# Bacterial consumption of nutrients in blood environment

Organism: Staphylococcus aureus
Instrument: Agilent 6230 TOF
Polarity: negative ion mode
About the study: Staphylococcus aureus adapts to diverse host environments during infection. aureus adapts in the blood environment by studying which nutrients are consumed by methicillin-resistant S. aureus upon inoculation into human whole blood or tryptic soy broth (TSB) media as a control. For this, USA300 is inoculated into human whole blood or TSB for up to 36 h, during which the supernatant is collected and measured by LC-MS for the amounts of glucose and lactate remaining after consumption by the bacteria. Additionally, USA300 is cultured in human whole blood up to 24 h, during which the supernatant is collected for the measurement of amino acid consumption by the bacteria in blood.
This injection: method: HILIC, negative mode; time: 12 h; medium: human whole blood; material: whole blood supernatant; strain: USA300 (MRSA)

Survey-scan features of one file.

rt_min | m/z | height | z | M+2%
4.10 | 936.491 | 9.8e3 | 1 | -
4.10 | 174.974 | 8.3e3 | - | -
4.10 | 304.089 | 6.3e3 | - | -
4.12 | 894.546 | 2.6e4 | 1 | -
4.12 | 878.531 | 2.3e4 | 1 | -
4.12 | 348.168 | 2.3e4 | - | -
4.12 | 146.027 | 2.3e4 | - | -
4.12 | 162.838 | 2.0e4 | - | -
4.12 | 884.517 | 1.4e4 | 1 | -
4.12 | 246.007 | 1.1e4 | - | -
4.12 | 962.526 | 1.0e4 | 1 | -
4.12 | 305.058 | 9.8e3 | - | -
4.12 | 418.118 | 9.1e3 | - | -
4.12 | 874.489 | 8.4e3 | 1 | 96
4.12 | 952.504 | 7.8e3 | 1 | -
4.12 | 946.516 | 7.7e3 | 1 | -
4.12 | 257.046 | 6.5e3 | - | -
4.12 | 309.030 | 6.4e3 | - | -
4.14 | 293.914 | 1.8e4 | - | -
4.14 | 375.187 | 1.0e4 | - | -
4.14 | 230.007 | 8.0e3 | - | -
4.14 | 248.042 | 7.9e3 | - | -
4.14 | 332.078 | 7.9e3 | - | -
4.14 | 401.131 | 6.9e3 | - | -
4.14 | 280.107 | 6.3e3 | - | -
4.15 | 391.101 | 1.8e4 | - | -
4.15 | 295.900 | 1.1e4 | - | -
4.15 | 187.010 | 9.4e3 | - | -
4.17 | 818.537 | 2.9e4 | - | -
4.17 | 350.163 | 9.9e3 | - | -
4.17 | 886.525 | 9.8e3 | - | -
4.17 | 334.918 | 6.6e3 | - | -
4.17 | 954.512 | 6.3e3 | - | -
4.17 | 280.103 | 5.9e3 | - | -
4.19 | 327.177 | 9.8e3 | - | -
4.19 | 204.977 | 9.3e3 | - | -
4.19 | 880.546 | 8.4e3 | - | -
4.19 | 90.124 | 7.3e3 | - | -
4.20 | 116.929 | 1.6e4 | - | -
4.20 | 391.176 | 1.1e4 | - | -
4.20 | 1022.485 | 1.1e4 | 1 | -
4.20 | 351.057 | 7.5e3 | - | -
4.22 | 222.049 | 2.7e4 | - | -
4.22 | 282.999 | 1.9e4 | - | -
4.22 | 291.930 | 1.6e4 | - | -
4.22 | 364.164 | 1.3e4 | - | -
4.22 | 111.862 | 1.2e4 | - | -
4.22 | 800.543 | 1.2e4 | 1 | -
4.22 | 216.024 | 8.7e3 | - | -
4.22 | 129.018 | 7.7e3 | - | -
4.22 | 366.157 | 7.4e3 | - | -
4.24 | 328.186 | 1.7e4 | - | -
4.24 | 202.101 | 8.7e3 | - | -
4.24 | 964.536 | 6.1e3 | - | -
4.24 | 426.179 | 6.0e3 | - | -
4.25 | 896.558 | 1.3e4 | 1 | -
4.25 | 360.985 | 1.1e4 | - | -
4.25 | 327.182 | 8.8e3 | - | -
4.25 | 289.135 | 6.6e3 | - | -
4.27 | 186.002 | 1.3e4 | - | -
4.27 | 325.114 | 1.0e4 | - | -
4.27 | 887.531 | 6.9e3 | 1 | -
4.27 | 258.026 | 6.7e3 | - | -
4.29 | 819.543 | 1.7e4 | 1 | 25
4.29 | 296.978 | 8.0e3 | - | -
4.29 | 284.968 | 7.9e3 | - | -
4.29 | 549.164 | 7.4e3 | - | -
4.30 | 204.973 | 1.1e4 | - | -
4.30 | 1022.509 | 1.0e4 | - | -
4.30 | 362.952 | 6.9e3 | - | -
4.30 | 549.169 | 5.9e3 | - | -
4.30 | 390.207 | 5.8e3 | - | -
4.32 | 158.989 | 2.5e4 | - | -
4.32 | 224.046 | 1.0e4 | - | -
4.32 | 329.963 | 7.0e3 | - | -
4.34 | 539.138 | 1.3e4 | - | -
4.34 | 230.000 | 1.2e4 | - | -
4.34 | 795.533 | 8.4e3 | - | -
4.34 | 852.539 | 6.4e3 | - | -
4.35 | 854.556 | 1.7e4 | - | -
4.35 | 938.531 | 1.2e4 | - | -
4.35 | 159.064 | 1.1e4 | - | -
4.35 | 243.034 | 8.9e3 | - | -
4.35 | 147.972 | 8.6e3 | - | -
4.35 | 146.922 | 8.1e3 | - | -
4.35 | 132.013 | 7.9e3 | - | -
4.35 | 922.533 | 6.9e3 | 1 | -
4.37 | 870.546 | 3.1e4 | - | -
4.37 | 1038.000 | 9.7e3 | - | -
4.37 | 99.970 | 9.2e3 | - | -
4.37 | 338.909 | 8.2e3 | - | -
4.37 | 912.502 | 8.0e3 | - | -
4.39 | 89.024 | 2.0e4 | - | -
4.39 | 293.923 | 1.7e4 | - | -
4.39 | 860.517 | 1.5e4 | 1 | -
4.39 | 358.196 | 1.4e4 | - | -
4.39 | 302.068 | 1.4e4 | - | -
4.39 | 242.046 | 1.1e4 | - | -
4.39 | 190.069 | 1.1e4 | - | -
4.39 | 195.934 | 9.3e3 | - | -
4.39 | 928.505 | 9.2e3 | 1 | -
4.39 | 271.063 | 7.2e3 | - | -
4.39 | 379.152 | 7.1e3 | - | -
4.39 | 460.328 | 6.0e3 | - | -
4.39 | 195.967 | 5.9e3 | - | -
4.39 | 1023.503 | 5.9e3 | - | -
4.40 | 339.034 | 2.6e4 | 1 | -
4.40 | 794.531 | 2.0e4 | - | -
4.40 | 301.071 | 1.2e4 | - | -
4.40 | 356.901 | 1.2e4 | - | -
4.40 | 187.008 | 1.0e4 | - | -
4.40 | 329.085 | 9.8e3 | - | -
4.40 | 855.564 | 9.3e3 | - | -
4.40 | 259.043 | 8.6e3 | - | -
4.40 | 553.151 | 8.4e3 | - | -
4.40 | 350.158 | 7.0e3 | - | -
4.40 | 374.889 | 6.6e3 | - | -
4.40 | 304.065 | 6.4e3 | - | -
4.42 | 300.066 | 1.8e4 | - | -
4.42 | 871.550 | 1.6e4 | 1 | -
4.42 | 830.584 | 9.2e3 | - | -
4.42 | 850.496 | 6.4e3 | - | -
4.44 | 224.049 | 9.8e3 | - | -
4.44 | 862.521 | 8.3e3 | - | -
4.44 | 284.972 | 8.1e3 | - | -
4.44 | 409.154 | 6.0e3 | - | -
4.44 | 337.927 | 6.0e3 | - | -
4.45 | 160.961 | 1.5e4 | - | -
4.45 | 360.994 | 1.4e4 | - | -
4.45 | 176.041 | 1.2e4 | - | -
4.45 | 939.532 | 7.4e3 | - | -
4.45 | 189.002 | 7.1e3 | - | -
4.45 | 1006.519 | 6.2e3 | - | -
4.47 | 104.954 | 1.2e4 | - | -
4.47 | 127.987 | 5.8e3 | - | -
4.49 | 239.993 | 2.0e4 | - | -
4.49 | 215.921 | 8.3e3 | - | -
4.50 | 350.915 | 1.1e4 | - | -
4.50 | 90.128 | 8.5e3 | - | -
4.50 | 379.145 | 7.4e3 | - | -
4.52 | 1094.474 | 1.9e4 | 1 | -
4.52 | 270.053 | 1.1e4 | - | -
4.52 | 374.901 | 8.7e3 | - | -
4.52 | 333.026 | 7.0e3 | - | -
4.52 | 546.735 | 6.4e3 | 2 | -
4.52 | 201.047 | 6.2e3 | - | -
4.54 | 170.944 | 1.8e4 | - | -
4.54 | 1116.457 | 1.5e4 | 1 | -
4.54 | 1138.440 | 8.9e3 | 1 | -
4.54 | 338.913 | 8.9e3 | - | -
4.54 | 173.021 | 8.0e3 | - | -
4.54 | 209.934 | 7.0e3 | - | -
4.55 | 254.958 | 2.3e4 | - | -
4.55 | 198.929 | 1.4e4 | - | -
4.55 | 356.909 | 1.2e4 | - | -
4.55 | 279.075 | 1.1e4 | - | -
4.55 | 318.115 | 7.9e3 | - | -
4.57 | 102.957 | 3.2e4 | - | -
4.57 | 297.020 | 2.7e4 | - | -
4.57 | 256.938 | 1.8e4 | - | -
4.57 | 353.923 | 1.2e4 | - | -
4.57 | 248.046 | 9.8e3 | - | -
4.57 | 88.004 | 8.2e3 | - | -
4.57 | 377.086 | 7.2e3 | - | -
4.57 | 180.839 | 6.0e3 | - | -
4.59 | 252.020 | 1.5e4 | - | -
4.59 | 121.943 | 1.3e4 | - | -
4.59 | 162.960 | 7.2e3 | - | -
4.59 | 224.508 | 6.9e3 | - | -
4.59 | 805.571 | 6.6e3 | - | -
4.60 | 186.008 | 1.5e4 | - | -
4.60 | 350.922 | 1.5e4 | - | -
4.60 | 148.969 | 1.0e4 | - | -
4.60 | 855.580 | 7.1e3 | - | -
4.60 | 242.090 | 6.5e3 | - | -
4.62 | 336.925 | 3.0e4 | - | -
4.62 | 137.033 | 2.6e4 | - | -
4.62 | 235.958 | 2.6e4 | - | -
4.62 | 178.942 | 2.5e4 | - | -
4.62 | 283.007 | 1.8e4 | - | -
4.62 | 220.956 | 1.4e4 | - | -
4.62 | 355.916 | 1.3e4 | - | -
4.62 | 133.944 | 1.1e4 | - | -
4.62 | 173.015 | 9.4e3 | - | -
4.62 | 172.946 | 7.0e3 | - | -
4.62 | 374.898 | 6.9e3 | - | -
4.62 | 300.925 | 6.4e3 | - | -
4.64 | 286.952 | 2.9e4 | - | -
4.64 | 432.891 | 9.2e3 | - | -
4.64 | 519.160 | 7.6e3 | - | -
4.64 | 327.037 | 6.7e3 | - | -
4.65 | 334.931 | 1.7e4 | - | -
4.65 | 318.924 | 6.8e3 | - | -
4.67 | 338.917 | 8.5e3 | - | -
4.67 | 327.178 | 7.0e3 | - | -
4.69 | 90.132 | 8.3e3 | - | -
4.69 | 146.921 | 7.5e3 | - | -
4.69 | 396.145 | 6.6e3 | - | -
4.69 | 117.018 | 6.5e3 | - | -
4.70 | 362.101 | 3.3e4 | 1 | -
4.70 | 326.120 | 1.9e4 | - | -
4.70 | 440.117 | 1.3e4 | - | -
4.70 | 242.040 | 1.1e4 | - | -
4.70 | 549.166 | 9.9e3 | - | -
4.70 | 837.165 | 9.0e3 | - | -
4.70 | 299.926 | 8.2e3 | - | -
4.70 | 230.005 | 7.6e3 | - | -
4.72 | 389.122 | 2.1e4 | - | -
4.72 | 299.048 | 2.1e4 | - | -
4.72 | 847.193 | 1.4e4 | - | -
4.72 | 225.013 | 1.2e4 | - | -
4.72 | 759.149 | 1.1e4 | - | -
4.72 | 174.015 | 1.1e4 | - | -
4.72 | 268.014 | 8.3e3 | - | -
4.72 | 541.138 | 8.0e3 | - | -
4.72 | 257.048 | 8.0e3 | - | -
4.74 | 200.030 | 3.1e4 | - | -
4.74 | 308.097 | 2.2e4 | - | -
4.74 | 769.177 | 2.1e4 | 1 | 52
4.74 | 217.011 | 2.1e4 | - | -
4.74 | 763.189 | 1.9e4 | 1 | -
4.74 | 346.077 | 1.4e4 | - | -
4.74 | 378.098 | 1.3e4 | - | -
4.74 | 243.038 | 1.1e4 | - | -
4.74 | 174.075 | 1.0e4 | - | -
4.74 | 798.251 | 1.0e4 | - | -
4.74 | 230.009 | 9.0e3 | - | -
4.74 | 951.273 | 8.1e3 | - | -
4.74 | 821.148 | 7.5e3 | - | -
4.74 | 321.029 | 7.5e3 | - | -
4.74 | 929.288 | 7.1e3 | - | -
4.74 | 831.175 | 6.3e3 | - | -
4.74 | 88.039 | 5.9e3 | - | -
4.75 | 728.209 | 2.9e4 | 1 | -
4.75 | 762.473 | 2.7e4 | 1 | -
4.75 | 280.101 | 2.2e4 | - | -
4.75 | 461.212 | 2.1e4 | - | -
4.75 | 539.138 | 1.7e4 | - | -
4.75 | 373.100 | 1.2e4 | - | -
4.75 | 401.114 | 1.2e4 | - | -
4.75 | 259.126 | 1.1e4 | - | -
4.75 | 343.101 | 9.9e3 | - | -
4.75 | 566.159 | 9.5e3 | - | -
4.75 | 286.138 | 9.2e3 | - | -
4.75 | 348.164 | 8.8e3 | - | -
4.75 | 331.105 | 8.6e3 | - | -
4.75 | 267.112 | 6.9e3 | - | -
4.75 | 617.157 | 6.5e3 | - | -
4.77 | 314.099 | 3.2e4 | - | -
4.77 | 266.078 | 2.2e4 | - | -
4.77 | 176.047 | 1.8e4 | - | -
4.77 | 392.120 | 1.8e4 | - | -
4.77 | 407.148 | 1.6e4 | - | -
4.77 | 539.228 | 1.3e4 | - | -
4.77 | 512.271 | 9.7e3 | - | -
4.77 | 302.126 | 7.8e3 | - | -
4.77 | 733.202 | 6.4e3 | - | -
4.77 | 848.193 | 6.2e3 | - | -
4.79 | 261.073 | 2.5e4 | - | -
4.79 | 425.238 | 2.1e4 | - | -
4.79 | 273.066 | 1.9e4 | - | -
4.79 | 231.024 | 8.9e3 | - | -
4.79 | 229.118 | 8.8e3 | - | -
4.79 | 315.095 | 7.0e3 | - | -
4.79 | 360.126 | 6.3e3 | - | -
4.80 | 222.953 | 3.1e4 | - | -
4.80 | 224.950 | 2.5e4 | - | -
4.80 | 254.961 | 2.2e4 | - | -
4.80 | 164.070 | 1.9e4 | - | -
4.80 | 220.958 | 1.9e4 | - | -
4.80 | 271.069 | 1.3e4 | - | -
4.80 | 545.280 | 1.3e4 | - | -
4.80 | 203.074 | 1.2e4 | - | -
4.80 | 339.060 | 1.2e4 | - | -
4.80 | 214.031 | 1.2e4 | - | -
4.80 | 175.048 | 1.2e4 | - | -
4.80 | 103.976 | 9.8e3 | - | -
4.80 | 259.053 | 9.2e3 | - | -
4.80 | 210.074 | 8.5e3 | - | -
4.80 | 153.974 | 8.4e3 | - | -
4.82 | 295.052 | 3.0e4 | - | -
4.82 | 206.959 | 2.8e4 | - | -
4.82 | 262.055 | 2.5e4 | - | -
4.82 | 160.954 | 2.1e4 | - | -
4.82 | 257.058 | 2.1e4 | - | -
4.82 | 301.068 | 2.0e4 | - | -
4.82 | 517.254 | 1.2e4 | 1 | -
4.82 | 624.410 | 9.5e3 | 1 | -
4.82 | 224.054 | 9.5e3 | - | -
4.82 | 459.220 | 9.2e3 | - | -
4.82 | 629.381 | 8.6e3 | - | -
4.82 | 409.240 | 8.0e3 | - | -
4.82 | 172.950 | 7.7e3 | - | -
4.82 | 864.559 | 7.5e3 | - | -
4.82 | 436.022 | 6.2e3 | - | -
4.84 | 677.543 | 1.8e4 | 1 | -
4.84 | 239.043 | 1.4e4 | - | -
4.84 | 608.377 | 1.1e4 | 1 | -
4.84 | 282.056 | 8.8e3 | - | -
4.84 | 351.055 | 8.3e3 | - | -
4.84 | 250.963 | 7.4e3 | - | -
4.84 | 865.536 | 6.6e3 | - | -
4.84 | 520.004 | 5.9e3 | - | -
4.85 | 403.263 | 2.1e4 | - | -
4.85 | 318.116 | 2.1e4 | - | -
4.85 | 232.059 | 2.1e4 | - | -
4.85 | 581.525 | 1.7e4 | 1 | -
4.85 | 177.065 | 1.5e4 | - | -
4.85 | 250.128 | 1.4e4 | - | -
4.85 | 65.999 | 1.2e4 | - | -
4.85 | 135.045 | 8.4e3 | - | -
4.85 | 201.049 | 7.4e3 | - | -
4.85 | 398.096 | 7.2e3 | - | -
4.85 | 202.969 | 7.0e3 | - | -
4.85 | 515.387 | 6.9e3 | - | -
4.85 | 126.055 | 6.8e3 | - | -
4.87 | 252.045 | 2.4e4 | - | -
4.87 | 184.058 | 1.6e4 | - | -
4.87 | 86.987 | 1.3e4 | - | -
4.87 | 306.919 | 1.0e4 | - | -
4.87 | 374.905 | 9.6e3 | - | -
4.87 | 158.055 | 9.5e3 | - | -
4.87 | 156.058 | 7.2e3 | - | -
4.87 | 561.394 | 6.1e3 | - | -
4.87 | 278.082 | 5.8e3 | - | -
4.87 | 342.062 | 5.8e3 | - | -
4.89 | 155.055 | 1.6e4 | - | -
4.89 | 198.070 | 1.2e4 | - | -
4.89 | 571.995 | 7.6e3 | - | -
4.89 | 182.989 | 7.5e3 | - | -
4.89 | 504.011 | 6.9e3 | - | -
4.89 | 231.944 | 6.3e3 | - | -
4.90 | 151.050 | 2.7e4 | - | -
4.90 | 138.019 | 1.5e4 | - | -
4.90 | 136.986 | 1.4e4 | - | -
4.90 | 510.880 | 1.2e4 | - | -
4.90 | 442.893 | 1.2e4 | - | -
4.90 | 579.380 | 1.0e4 | 1 | -
4.90 | 549.080 | 8.5e3 | - | -
4.90 | 775.956 | 7.9e3 | - | -
4.90 | 639.982 | 6.8e3 | - | -
4.90 | 238.028 | 6.4e3 | - | -
4.90 | 109.050 | 6.2e3 | - | -
4.90 | 340.231 | 5.9e3 | - | -
4.90 | 843.942 | 5.8e3 | - | -
4.92 | 181.976 | 1.5e4 | - | -
4.92 | 220.950 | 9.6e3 | - | -
4.94 | 404.266 | 7.3e3 | - | -
4.94 | 580.866 | 6.7e3 | - | -
4.95 | 57.976 | 8.9e3 | - | -
4.95 | 707.968 | 8.3e3 | - | -
4.95 | 340.065 | 5.9e3 | - | -
4.97 | 643.414 | 7.2e3 | - | -
5.00 | 497.331 | 1.2e4 | 1 | -
5.00 | 565.323 | 1.1e4 | - | -
5.00 | 1038.006 | 8.0e3 | - | -
5.02 | 84.008 | 6.9e3 | - | -
5.09 | 204.087 | 6.2e3 | - | -
5.09 | 779.872 | 6.2e3 | - | -
5.19 | 218.935 | 2.3e4 | - | -
5.20 | 216.933 | 3.1e4 | 1 | -
5.20 | 302.999 | 7.8e3 | - | -
5.22 | 300.999 | 2.0e4 | - | -
5.24 | 589.900 | 1.7e4 | - | -
5.24 | 453.925 | 1.2e4 | - | -
5.24 | 827.857 | 6.3e3 | - | -
5.25 | 758.865 | 3.2e4 | - | -
5.25 | 1098.801 | 2.0e4 | - | -
5.25 | 895.342 | 1.2e4 | - | -
5.25 | 997.824 | 9.9e3 | - | -
5.27 | 793.862 | 1.6e4 | - | -
5.29 | 1087.479 | 7.4e3 | - | -
5.29 | 1178.123 | 7.0e3 | - | -
5.29 | 963.830 | 6.1e3 | - | -
5.30 | 894.839 | 2.8e4 | - | -
5.30 | 963.329 | 1.1e4 | - | -
5.30 | 1110.135 | 7.1e3 | - | -
5.30 | 1099.807 | 6.1e3 | - | -
5.34 | 951.502 | 6.5e3 | - | -
5.35 | 1030.814 | 2.4e4 | 1 | -
5.35 | 554.903 | 7.2e3 | - | -
5.37 | 962.826 | 2.6e4 | - | -
5.37 | 1166.789 | 2.0e4 | 1 | -
5.37 | 997.321 | 9.5e3 | - | -
5.37 | 974.160 | 6.5e3 | - | -
5.37 | 301.067 | 5.9e3 | - | -
5.39 | 1042.148 | 7.6e3 | - | -
5.39 | 1019.489 | 7.2e3 | - | -
5.40 | 929.336 | 1.0e4 | 1 | -
5.40 | 1065.309 | 9.6e3 | - | -
5.40 | 915.834 | 9.1e3 | - | -
5.40 | 677.878 | 6.0e3 | - | -
5.42 | 1155.466 | 6.6e3 | - | -
5.44 | 826.852 | 3.0e4 | - | -
5.44 | 726.877 | 6.7e3 | - | -
5.44 | 250.962 | 6.2e3 | - | -
5.45 | 622.890 | 2.9e4 | - | -
5.45 | 317.950 | 9.6e3 | - | -
5.47 | 623.410 | 8.1e3 | - | -
5.49 | 218.942 | 1.4e4 | - | -
